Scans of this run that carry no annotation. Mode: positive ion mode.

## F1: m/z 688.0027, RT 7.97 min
LARGE:
115.081, 117.102, 157.128, 190.908, 215.170, 371.247, 685.431, 686.462

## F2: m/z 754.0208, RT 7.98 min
LARGE:
87.048, 117.096, 175.139, 200.129, 203.131, 440.261, 709.383, 711.389

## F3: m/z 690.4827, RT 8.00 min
LARGE:
690.477
MEDIUM:
157.127, 687.161, 687.478, 687.818
SMALL:
87.051, 99.086, 190.909, 215.168, 233.182, 353.235, 686.805, 688.144

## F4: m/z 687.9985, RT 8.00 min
LARGE:
99.086, 117.097, 157.128, 175.140, 215.171, 685.444, 686.137, 686.451

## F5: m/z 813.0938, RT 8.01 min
LARGE:
117.096, 175.139, 186.129, 233.180
MEDIUM:
101.105, 115.079, 176.138, 244.172, 255.164, 291.220, 313.203, 389.254, 429.293, 487.323, 621.423, 813.093

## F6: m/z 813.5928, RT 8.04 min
LARGE:
117.098, 175.139, 233.184
MEDIUM:
115.080, 157.108, 186.130, 244.170, 291.223, 313.204, 389.254, 429.294, 447.295

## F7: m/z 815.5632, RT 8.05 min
LARGE:
815.569
MEDIUM:
117.098, 175.137, 233.180
SMALL:
118.100, 157.109, 176.143, 185.119, 186.129, 215.148, 255.163, 291.227, 313.200, 371.249, 389.263, 429.289, 447.299, 505.340, 545.378, 795.550

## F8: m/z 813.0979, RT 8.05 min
LARGE:
117.097, 175.137, 233.178
MEDIUM:
81.037, 115.081, 118.102, 157.111, 186.129, 244.169, 291.225, 313.209, 795.555

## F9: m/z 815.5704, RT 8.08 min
LARGE:
815.569
MEDIUM:
117.098, 175.137, 233.178
SMALL:
115.082, 284.819, 313.205, 447.299, 505.340, 563.389, 679.472, 737.510, 738.523

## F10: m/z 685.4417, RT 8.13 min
LARGE:
685.440
SMALL:
190.908

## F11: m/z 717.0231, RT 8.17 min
LARGE:
157.126, 158.132, 551.334, 607.404

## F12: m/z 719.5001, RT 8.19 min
LARGE:
719.500
MEDIUM:
157.129, 495.266, 551.329, 607.393, 608.398, 663.458
SMALL:
99.084, 664.461

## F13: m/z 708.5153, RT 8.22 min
LARGE:
495.272, 551.336, 552.337, 607.395, 608.397, 663.459, 664.461, 706.490, 706.828
MEDIUM:
157.125, 439.210, 496.274, 609.415, 665.466, 704.986, 705.473, 705.809, 706.152
SMALL:
440.210, 467.316, 495.204, 553.347, 607.318, 608.287

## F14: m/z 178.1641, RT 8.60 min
LARGE:
149.125, 178.164
MEDIUM:
134.101, 135.108, 148.117, 150.130
SMALL:
149.090

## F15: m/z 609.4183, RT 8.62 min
LARGE:
609.421
MEDIUM:
117.098

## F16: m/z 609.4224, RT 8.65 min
LARGE:
609.418
SMALL:
115.080, 117.097, 175.139, 331.210, 389.252, 400.272, 447.297, 606.414

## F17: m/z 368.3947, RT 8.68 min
LARGE:
368.393
MEDIUM:
130.166, 312.332, 313.332

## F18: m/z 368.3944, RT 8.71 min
LARGE:
368.394
MEDIUM:
130.166, 256.270, 312.327
SMALL:
80.954, 313.335

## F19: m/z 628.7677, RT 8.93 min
LARGE:
628.765
MEDIUM:
117.097, 285.017, 355.078
SMALL:
175.139, 223.068, 225.052, 299.067, 300.067, 356.072, 359.032, 371.103

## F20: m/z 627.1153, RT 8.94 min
LARGE:
175.138, 624.037
MEDIUM:
117.096, 223.069, 299.068, 355.068, 359.028, 389.249, 525.361, 542.018, 625.047, 625.303

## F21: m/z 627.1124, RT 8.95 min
LARGE:
117.097, 355.074, 624.038
MEDIUM:
175.137, 223.069, 224.072, 233.183, 299.068, 313.203, 331.218, 356.074, 357.077, 371.244, 389.254, 447.297, 563.386, 623.039, 625.043

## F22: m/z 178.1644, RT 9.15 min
LARGE:
149.126, 178.164
MEDIUM:
134.104, 135.109, 148.117, 150.128

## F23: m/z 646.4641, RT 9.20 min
LARGE:
81.037, 117.098, 175.136, 233.176, 608.421, 609.430

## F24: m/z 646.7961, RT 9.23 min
LARGE:
81.037, 115.081, 117.095, 175.139, 216.932, 313.202, 467.318, 487.332, 516.352, 608.431, 609.422

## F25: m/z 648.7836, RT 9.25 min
LARGE:
648.783
MEDIUM:
117.099, 175.138, 186.129, 215.154, 233.180, 380.249, 389.258, 608.431
SMALL:
313.200, 331.212, 371.247, 429.288, 646.437, 646.941

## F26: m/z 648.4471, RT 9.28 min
LARGE:
648.447
MEDIUM:
117.096, 175.140, 233.179
SMALL:
157.106, 186.130, 215.150, 313.201, 371.244, 608.426, 612.920, 621.423, 646.430, 646.926

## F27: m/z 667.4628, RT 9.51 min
LARGE:
667.463
MEDIUM:
87.052, 117.096, 215.149, 226.961, 233.178

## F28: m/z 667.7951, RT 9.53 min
LARGE:
667.793
MEDIUM:
117.094, 158.968, 186.130, 226.959
SMALL:
233.181, 371.238, 666.232

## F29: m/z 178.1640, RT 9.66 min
LARGE:
149.125, 178.163
MEDIUM:
134.101, 135.107, 148.118
SMALL:
150.129

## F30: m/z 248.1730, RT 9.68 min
LARGE:
124.092
MEDIUM:
107.066, 125.095, 148.092, 165.118
SMALL:
83.067, 108.069, 149.095, 189.119

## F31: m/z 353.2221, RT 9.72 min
LARGE:
148.092, 230.144
MEDIUM:
124.092, 231.148, 254.141
SMALL:
80.954, 83.068, 90.982, 149.093

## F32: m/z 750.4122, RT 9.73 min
LARGE:
709.383, 710.387, 711.381
MEDIUM:
712.384
SMALL:
140.071, 216.926, 244.170, 693.350, 695.354, 709.231, 709.278, 713.389

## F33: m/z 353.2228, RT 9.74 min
LARGE:
148.092, 230.145
MEDIUM:
124.092, 189.117, 213.119, 231.147
SMALL:
149.093, 230.111, 254.144

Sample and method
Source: Staphylococcus aureus
Instrument: maXis
Preparation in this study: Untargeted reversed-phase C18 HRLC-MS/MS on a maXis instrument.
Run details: method: RP-C18 untargeted LC-MS/MS, maXis; medium: RPMI
Project: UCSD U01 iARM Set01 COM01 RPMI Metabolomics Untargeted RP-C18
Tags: UCSD U01
